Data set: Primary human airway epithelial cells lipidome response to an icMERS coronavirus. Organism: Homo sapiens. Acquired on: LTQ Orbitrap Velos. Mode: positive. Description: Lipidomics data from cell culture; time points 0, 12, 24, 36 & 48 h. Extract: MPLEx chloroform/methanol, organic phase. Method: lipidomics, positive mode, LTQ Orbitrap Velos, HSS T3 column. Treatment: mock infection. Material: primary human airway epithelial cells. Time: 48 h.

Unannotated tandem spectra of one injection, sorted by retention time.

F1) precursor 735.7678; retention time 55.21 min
mass=99.014;height=3
mass=134.025;height=3
mass=139.070;height=3
mass=146.982;height=4
mass=162.854;height=3
mass=184.073;height=85
mass=185.077;height=12
mass=186.077;height=11
mass=342.935;height=2
mass=347.254;height=7
mass=368.388;height=100
mass=369.391;height=100
mass=387.289;height=4
mass=413.286;height=3
mass=546.971;height=3
mass=588.065;height=3
mass=616.536;height=3
mass=666.779;height=3

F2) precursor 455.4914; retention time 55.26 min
mass=123.139;height=3
mass=168.108;height=2
mass=171.099;height=3
mass=175.153;height=2
mass=185.168;height=3
mass=201.141;height=5
mass=203.179;height=4
mass=213.127;height=3
mass=218.192;height=21
mass=339.413;height=10
mass=343.231;height=2
mass=356.254;height=3
mass=385.394;height=5
mass=394.452;height=6
mass=395.434;height=100
mass=396.354;height=3
mass=397.369;height=5
mass=398.101;height=3
mass=399.418;height=6
mass=413.297;height=2
mass=420.449;height=43
mass=436.509;height=4
mass=437.468;height=42
mass=438.449;height=25

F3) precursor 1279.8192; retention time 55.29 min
mass=621.378;height=10
mass=622.349;height=3
mass=665.008;height=7
mass=695.425;height=8
mass=784.889;height=11
mass=987.696;height=4
mass=988.933;height=100
mass=989.632;height=7
mass=1162.048;height=5
mass=1237.305;height=4
mass=1252.636;height=6
mass=1262.310;height=34

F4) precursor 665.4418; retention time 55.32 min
mass=184.113;height=19
mass=327.295;height=3
mass=342.264;height=4
mass=349.284;height=3
mass=371.143;height=27
mass=405.660;height=5
mass=409.358;height=5
mass=411.393;height=4
mass=441.518;height=4
mass=459.394;height=3
mass=507.611;height=4
mass=515.509;height=6
mass=523.569;height=3
mass=524.693;height=16
mass=533.317;height=5
mass=538.311;height=4
mass=550.656;height=11
mass=566.567;height=3
mass=588.058;height=4
mass=589.576;height=3
mass=603.651;height=3
mass=604.594;height=5
mass=605.663;height=15
mass=606.681;height=8
mass=607.654;height=24
mass=608.531;height=25
mass=609.539;height=34
mass=617.771;height=5
mass=621.711;height=4
mass=628.643;height=4
mass=629.595;height=10
mass=630.705;height=77
mass=631.899;height=5
mass=646.781;height=53
mass=647.669;height=100
mass=648.588;height=37

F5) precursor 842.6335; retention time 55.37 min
mass=184.134;height=2
mass=655.645;height=7
mass=656.669;height=11
mass=657.674;height=100
mass=658.464;height=2
mass=784.703;height=20
mass=824.734;height=5

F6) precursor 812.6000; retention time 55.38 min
mass=184.050;height=100
mass=185.014;height=29
mass=186.025;height=12
mass=208.007;height=48
mass=528.375;height=2
mass=605.656;height=49
mass=627.648;height=91
mass=628.623;height=4
mass=645.840;height=4
mass=671.729;height=3
mass=714.727;height=23
mass=725.634;height=54
mass=726.567;height=2
mass=753.651;height=4

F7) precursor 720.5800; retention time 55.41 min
mass=184.082;height=100
mass=185.081;height=19
mass=186.074;height=3
mass=579.643;height=2
mass=677.576;height=18

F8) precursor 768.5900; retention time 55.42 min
mass=184.033;height=54
mass=585.609;height=3
mass=625.675;height=8
mass=626.748;height=20
mass=627.609;height=100
mass=628.280;height=5
mass=670.524;height=3
mass=709.589;height=12

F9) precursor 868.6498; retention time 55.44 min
mass=184.178;height=11
mass=382.358;height=3
mass=483.684;height=3
mass=505.524;height=3
mass=528.386;height=4
mass=529.473;height=5
mass=561.686;height=5
mass=570.499;height=4
mass=605.655;height=5
mass=608.742;height=5
mass=612.431;height=3
mass=613.762;height=4
mass=629.430;height=3
mass=665.990;height=3
mass=681.824;height=17
mass=682.924;height=21
mass=683.801;height=100
mass=684.942;height=5
mass=736.568;height=5
mass=737.374;height=3
mass=756.876;height=4
mass=792.849;height=4
mass=794.868;height=9
mass=805.837;height=4
mass=808.749;height=9
mass=809.898;height=7
mass=810.870;height=64
mass=813.713;height=3
mass=823.973;height=3
mass=825.899;height=3
mass=832.779;height=6
mass=833.888;height=4
mass=836.096;height=3
mass=850.820;height=35
mass=851.838;height=5
mass=859.791;height=5

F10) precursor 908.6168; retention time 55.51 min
mass=324.276;height=19
mass=342.989;height=11
mass=391.317;height=14
mass=502.429;height=26
mass=504.433;height=68
mass=521.603;height=20
mass=528.479;height=40
mass=540.788;height=17
mass=567.632;height=16
mass=570.519;height=22
mass=575.597;height=15
mass=600.614;height=23
mass=602.445;height=18
mass=609.691;height=12
mass=628.773;height=12
mass=648.849;height=62
mass=662.543;height=20
mass=675.381;height=11
mass=721.674;height=13
mass=723.466;height=24
mass=734.864;height=14
mass=740.734;height=16
mass=805.628;height=15
mass=814.891;height=28
mass=816.825;height=13
mass=832.958;height=13
mass=833.728;height=11
mass=848.605;height=100
mass=849.628;height=40
mass=850.738;height=44
mass=873.569;height=22
mass=876.839;height=16
mass=889.842;height=25
mass=890.849;height=59
mass=891.908;height=45
mass=898.075;height=40

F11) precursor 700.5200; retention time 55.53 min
mass=335.291;height=15
mass=336.321;height=24
mass=337.310;height=15
mass=364.339;height=75
mass=365.309;height=100
mass=366.276;height=46
mass=366.919;height=2
mass=390.438;height=6
mass=391.326;height=7
mass=392.322;height=5
mass=559.680;height=2
mass=681.662;height=13
mass=682.618;height=33

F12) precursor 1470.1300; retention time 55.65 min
mass=734.740;height=92
mass=735.685;height=100
mass=736.636;height=22
mass=748.669;height=13
mass=749.693;height=16
mass=750.686;height=4
mass=917.763;height=4
mass=918.767;height=7
mass=1410.204;height=5
mass=1411.297;height=2
